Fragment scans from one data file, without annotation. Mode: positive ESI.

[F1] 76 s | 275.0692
[79.0218,25] | [92.0300,50] | [151.9590,21] | [173.0469,19] | [195.9494,32] | [196.9506,56] | [213.9600,33] | [214.9611,38] | [236.0624,100] | [245.0676,75]

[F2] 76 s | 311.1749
[311.1748,100]

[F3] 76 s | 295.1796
[234.9873,16] | [295.1794,100]

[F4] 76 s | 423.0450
[249.1095,22] | [324.1110,29] | [327.0659,21] | [329.0664,21] | [419.1540,11] | [423.0450,100]

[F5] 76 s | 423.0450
[92.0278,27] | [223.0647,38] | [265.0749,86] | [283.0856,100] | [363.0425,68] | [423.0451,77]

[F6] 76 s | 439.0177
[249.1095,22] | [324.1110,29] | [327.0659,21] | [329.0664,21] | [423.0450,100] | [424.0486,16] | [425.0405,9] | [436.1815,14] | [437.1842,6] | [439.0177,59]

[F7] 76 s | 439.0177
[150.9513,28] | [221.0259,26] | [281.0473,63] | [299.0581,41] | [341.0506,100] | [359.0615,47] | [439.0164,29]

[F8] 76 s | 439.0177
[281.0477,93] | [341.0499,100]

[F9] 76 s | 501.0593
[223.0645,24] | [265.0743,49] | [283.0855,90] | [301.0967,11] | [325.0783,14] | [343.0891,16] | [363.0425,46] | [423.0457,100]

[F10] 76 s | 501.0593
[92.0299,17] | [223.0642,15] | [265.0746,45] | [283.0854,79] | [325.0783,16] | [345.0332,12] | [363.0397,30] | [423.0448,100]

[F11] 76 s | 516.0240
[227.1276,14] | [249.1095,10] | [324.1110,13] | [327.0659,9] | [329.0664,9] | [419.1540,5] | [423.0450,43] | [424.0486,7] | [425.0405,4] | [436.1815,6] | [437.1842,2] | [439.0177,25] | [440.0209,6] | [441.0169,5] | [487.0703,8] | [501.0593,100] | [502.0627,21] | [503.0565,16] | [504.0586,2] | [505.0523,3] | [507.0760,6] | [514.0292,3] | [516.0240,45]

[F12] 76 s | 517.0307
[227.1276,14] | [249.1095,10] | [324.1110,13] | [327.0659,9] | [329.0664,9] | [423.0450,43] | [424.0486,7] | [425.0405,4] | [436.1815,6] | [437.1842,2] | [439.0177,25] | [440.0209,6] | [441.0169,5] | [487.0703,8] | [501.0593,100] | [502.0627,21] | [503.0565,16] | [504.0586,2] | [505.0523,3] | [507.0760,6] | [514.0292,3] | [515.0358,3] | [517.0308,45]

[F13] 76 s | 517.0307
[150.9511,28] | [221.0260,38] | [263.0349,22] | [281.0469,78] | [299.0586,47] | [341.0497,100] | [359.0618,50] | [439.0182,81]

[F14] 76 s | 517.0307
[92.0256,68] | [281.0470,53] | [299.0574,63] | [341.0500,94] | [359.0619,70] | [439.0165,100]

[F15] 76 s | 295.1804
[92.0281,28] | [295.1805,100]

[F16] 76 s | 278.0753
[277.0677,12] | [278.0753,100]

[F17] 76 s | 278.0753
[79.0217,100] | [116.0051,21] | [146.0072,25]

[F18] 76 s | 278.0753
[79.0217,100] | [92.0276,23] | [116.0057,24]

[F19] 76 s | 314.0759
[92.0299,29] | [236.0625,100] | [245.0675,82] | [275.0687,15]

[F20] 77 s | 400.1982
[136.0619,100] | [400.1971,96]

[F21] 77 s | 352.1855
[345.2122,19] | [352.1856,100]

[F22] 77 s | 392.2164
[86.0968,57] | [116.0704,100] | [136.0753,89] | [277.1536,39]

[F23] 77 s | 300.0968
[193.0859,34] | [300.0968,100]

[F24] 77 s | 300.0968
[61.0114,40] | [62.0192,90] | [79.0217,25] | [92.0300,12] | [98.9755,10] | [158.9961,11] | [177.9583,11] | [194.9596,10] | [221.9123,20] | [221.9482,100] | [222.0835,25] | [231.0887,15] | [239.9592,26] | [261.0898,29]

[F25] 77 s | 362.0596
[268.0794,8] | [300.0968,28] | [362.0596,100]

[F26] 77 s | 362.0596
[79.0217,100] | [92.0270,5] | [242.0265,7] | [251.0314,10] | [284.0454,4] | [327.0171,5] | [345.0255,7]

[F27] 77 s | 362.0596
[79.0217,100] | [92.0303,12] | [242.0265,13] | [251.0323,20] | [309.0955,8] | [327.0172,9] | [327.1082,10]

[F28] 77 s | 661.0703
[362.0596,100] | [363.0594,21] | [364.0584,4] | [401.0671,14] | [402.0676,5] | [564.1349,18] | [565.1363,6] | [661.0703,40]

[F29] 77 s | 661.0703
[150.9512,18] | [342.9915,18] | [361.0008,22] | [421.0030,100] | [583.0548,31] | [601.0627,20]

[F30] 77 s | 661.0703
[92.0273,55] | [421.0031,100] | [583.0562,32]
